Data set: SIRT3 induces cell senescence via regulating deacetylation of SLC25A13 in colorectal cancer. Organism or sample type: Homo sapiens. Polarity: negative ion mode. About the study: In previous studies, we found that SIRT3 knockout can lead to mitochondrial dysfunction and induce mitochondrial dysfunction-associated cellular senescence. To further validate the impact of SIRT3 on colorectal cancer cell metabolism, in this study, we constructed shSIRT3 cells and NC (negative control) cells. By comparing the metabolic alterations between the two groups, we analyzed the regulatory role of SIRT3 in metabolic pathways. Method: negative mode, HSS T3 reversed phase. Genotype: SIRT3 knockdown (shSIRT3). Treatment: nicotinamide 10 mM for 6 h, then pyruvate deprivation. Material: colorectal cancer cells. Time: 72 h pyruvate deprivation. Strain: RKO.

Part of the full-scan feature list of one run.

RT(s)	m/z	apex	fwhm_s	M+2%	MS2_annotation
510	158.080	6.6e6	5	-
511	190.053	5.0e7	4	4
511	106.039	2.8e6	17	-
513	128.033	5.5e6	110	-
513	88.986	2.9e6	4	-
513	84.007	2.6e6	7	-
515	295.910	3.6e6	4	-
515	202.108	3.1e6	4	-
516	212.091	2.9e6	4	-
518	289.100	3.0e6	5	-
522	514.323	5.3e6	4	5
522	497.333	4.2e6	4	-
523	235.925	4.8e6	99	-
523	207.930	3.7e6	83	-
529	165.018	2.7e7	7	1
529	121.028	8.2e6	9	-
529	186.112	2.8e6	4	-
531	169.990	3.3e6	4	-
531	240.050	2.9e6	5	-
531	126.000	2.5e6	4	-
532	182.044	6.3e6	4	-
532	640.173	5.0e6	5	10
534	246.043	3.7e6	6	-
536	187.859	2.5e6	53	-
536	214.878	2.4e6	48	-
538	190.927	6.0e6	101	-
542	192.065	1.5e7	4	-
542	172.096	5.5e6	4	-
544	173.080	5.6e6	5	-
545	226.107	3.9e6	5	-
552	109.039	4.1e6	135	-
554	121.028	6.0e6	6	-
555	206.081	4.8e6	5	-
555	343.138	3.4e6	5	-
559	408.122	2.6e6	6	-
561	165.054	9.7e6	4	-
561	171.065	7.5e6	4	-
564	329.189	1.9e7	5	4
564	204.065	4.7e6	4	-
564	351.101	4.5e6	7	-
565	307.111	6.4e7	7	5
565	229.133	6.2e6	7	-
568	241.072	1.5e7	5	-
570	187.096	1.8e7	5	-
574	333.090	2.6e6	6	-	C16H17N2O4S-
579	179.033	5.6e6	6	-
580	353.047	1.5e7	27	5
585	454.109	3.8e6	5	9
586	371.058	2.4e6	24	-
594	556.231	6.6e6	6	5	C25H38N3O9S-
594	231.930	4.1e6	127	-
596	201.112	2.5e6	7	-	Sebacic acid, C10H18O4 [M-H]-
601	228.159	3.2e6	6	-	C12H22NO3-
608	83.023	7.2e6	119	-
612	112.984	4.5e6	106	-
614	146.964	3.2e6	61	-
615	365.116	1.2e7	6	4
619	116.927	3.2e6	36	-
621	333.090	5.2e7	5	5	Penicillin G, C16H18N2O4S [M-H]-
621	192.047	3.0e7	5	4
621	289.100	6.9e6	6	5
621	215.127	3.0e6	6	-
621	401.077	2.8e6	7	-
624	242.175	9.3e7	5	1	C13H24NO3-
624	478.292	6.7e6	82	-	LPE 18:1, C23H46NO7P [M-H]-
625	329.232	3.8e6	6	-
626	436.281	9.6e6	48	-	C21H43NO6P-
627	526.163	2.5e6	14	-
629	82.952	2.5e6	50	-
632	89.023	1.0e7	84	-
632	128.033	5.6e6	30	-
634	82.952	2.8e6	8	-
640	83.023	5.3e6	5	-
640	112.984	4.8e6	43	-
641	443.169	2.8e6	5	-
641	489.175	2.8e6	5	-	C25H29O10-
642	186.102	3.1e6	10	-
646	83.023	5.1e6	6	-
647	480.307	5.1e6	23	5
647	491.191	3.4e6	5	-
647	608.315	3.2e6	25	8
647	1035.659	2.5e6	15	20
648	540.329	1.4e8	24	5
649	530.300	2.7e6	26	-
652	83.023	4.9e6	25	-
653	265.147	8.8e6	43	-
656	82.952	3.0e6	22	-
658	394.294	1.4e7	4	-
661	221.080	2.9e7	5	-
664	128.033	5.7e6	40	-
665	462.297	1.1e7	23	-	C23H45NO6P-
666	270.206	3.8e6	6	-	C15H28NO3-
670	568.360	1.1e7	28	7
672	115.919	4.1e6	35	-
675	83.023	4.4e6	6	-
676	253.143	2.6e7	5	1
676	209.153	9.1e6	6	-
677	422.326	4.6e6	4	-	C25H44NO4-
677	491.190	2.9e6	5	-
678	506.322	3.1e6	17	-
679	566.344	9.3e7	17	-	LPC 18:1, C26H52NO7P [M+HCOO]-
684	293.175	3.6e6	5	-
690	512.297	1.4e7	5	4	LPC 14:0, C22H46NO7P [M+HCOO]-
690	776.541	1.1e7	50	22
690	804.572	1.0e7	54	13
690	554.344	3.1e6	23	-
691	802.557	9.9e6	51	-	PC 34:2, C42H80NO8P [M+HCOO]-
691	747.563	8.5e6	55	-
691	774.526	6.7e6	49	-	PC 32:2, C40H76NO8P [M+HCOO]-
691	830.588	4.2e6	52	-	PC 36:2, C44H84NO8P [M+HCOO]-
691	800.542	3.4e6	49	-	PC 34:3, C42H78NO8P [M+HCOO]-
694	128.033	5.8e6	30	-
694	112.984	5.6e6	35	-
694	424.245	4.9e6	5	-
695	360.274	2.6e6	6	-
696	475.195	4.5e6	5	-
696	83.023	4.4e6	22	-
697	82.952	6.9e6	22	-
697	115.919	6.1e6	21	-
698	420.249	5.0e7	5	3	C22H34N3O5-
698	374.243	1.9e7	5	3
698	498.261	5.1e6	6	-	LPE 20:5, C25H42NO7P [M-H]-
699	512.297	5.9e7	6	5	LPC 14:0, C22H46NO7P [M+HCOO]-
699	536.297	2.9e6	16	-	LPC 16:2, C24H46NO7P [M+HCOO]-
700	450.261	2.2e7	6	-	LPE 16:1, C21H42NO7P [M-H]-
701	748.510	4.5e6	49	-	C38H74NO8P [M+HCOO]-
701	586.313	3.3e6	5	-	LPC 20:5, C28H48NO7P [M+HCOO]-
701	84.949	2.7e6	37	-
702	526.349	4.9e6	12	7	C25H53NO8P-
702	474.261	4.8e6	9	-	LPE 18:3, C23H42NO7P [M-H]-
703	239.127	3.2e6	6	-	C13H19O4-
706	194.081	7.1e6	5	-
706	112.984	5.3e6	14	-
707	450.261	3.4e7	5	3	LPE 16:1, C21H42NO7P [M-H]-
707	562.312	6.7e6	6	8	LPC 18:3, C26H48NO7P [M+HCOO]-
707	115.919	7.1e6	6	-
707	112.984	4.9e6	3	-
707	144.922	3.0e6	6	-
711	538.313	9.0e7	7	5
711	478.292	4.6e6	9	-
711	144.922	2.7e6	4	-
713	476.276	1.5e7	5	-	LPE 18:2, C23H44NO7P [M-H]-
716	524.276	2.5e7	5	5	LPE 22:6, C27H44NO7P [M-H]-
716	398.264	2.9e6	5	-
718	588.328	5.4e6	6	-	LPC 20:4, C28H50NO7P [M+HCOO]-
719	500.276	3.5e7	5	5
720	564.328	1.3e7	6	5	LPC 18:2, C26H50NO7P [M+HCOO]-
720	612.328	4.4e6	7	7	LPC 22:6, C30H50NO7P [M+HCOO]-
721	476.276	1.9e7	6	-	LPE 18:2, C23H44NO7P [M-H]-
721	526.292	5.0e6	5	-
722	315.253	3.2e6	5	-	9,10-Dihydroxystearic acid, C18H36O4 [M-H]-
723	128.033	4.3e6	9	-
725	82.952	1.3e7	13	-
725	588.328	6.8e6	6	7	LPC 20:4, C28H50NO7P [M+HCOO]-
725	526.313	3.1e6	6	-
727	480.308	1.6e7	10	4
728	277.143	1.1e7	4	-
729	388.154	1.9e7	5	4
729	464.276	3.0e6	5	-	LPE 17:1, C22H44NO7P [M-H]-
729	565.332	2.6e6	7	-
730	502.292	3.4e6	5	-	LPE 20:3, C25H46NO7P [M-H]-
731	84.949	7.7e6	33	-
732	452.276	6.0e6	5	4	LPE 16:0, C21H44NO7P [M-H]-
734	115.919	3.0e7	12	-
734	128.033	4.1e6	6	-
734	295.226	3.1e6	4	-
735	82.952	2.1e7	5	-
736	502.292	2.9e6	6	6	LPE 20:3, C25H46NO7P [M-H]-
736	319.226	2.8e6	5	-	C20H31O3-
738	100.932	4.0e6	4	-
739	233.153	4.1e6	4	-
741	145.922	2.9e6	16	-
742	106.039	2.8e7	33	-
742	132.922	4.8e6	5	-
742	299.258	3.9e6	6	-	C18H35O3-
742	297.242	3.5e6	5	-
743	144.922	2.8e7	12	-
743	452.276	1.3e7	12	4	LPE 16:0, C21H44NO7P [M-H]-
743	100.932	9.4e6	5	-
746	433.138	7.4e6	4	-
748	284.222	2.8e6	5	-
749	478.292	2.6e7	12	3	LPE 18:1, C23H46NO7P [M-H]-
749	99.924	5.0e6	11	-
750	116.919	1.2e7	11	8
750	132.922	6.5e6	8	-
750	145.922	3.9e6	4	-
750	372.159	3.7e6	4	-
751	381.172	1.0e7	9	2
751	84.007	2.5e6	21	-
752	116.927	3.5e7	32	-
752	82.952	2.3e7	10	-
752	100.932	1.5e7	5	-
752	99.924	6.9e6	6	-
752	113.924	5.4e6	10	-
752	342.246	5.1e6	7	5
752	281.247	5.1e6	7	-
752	370.258	4.9e6	6	-	C20H36NO5-
752	742.536	4.0e6	14	-
752	117.927	3.7e6	33	-
752	243.195	3.3e6	4	-	C14H27O3-
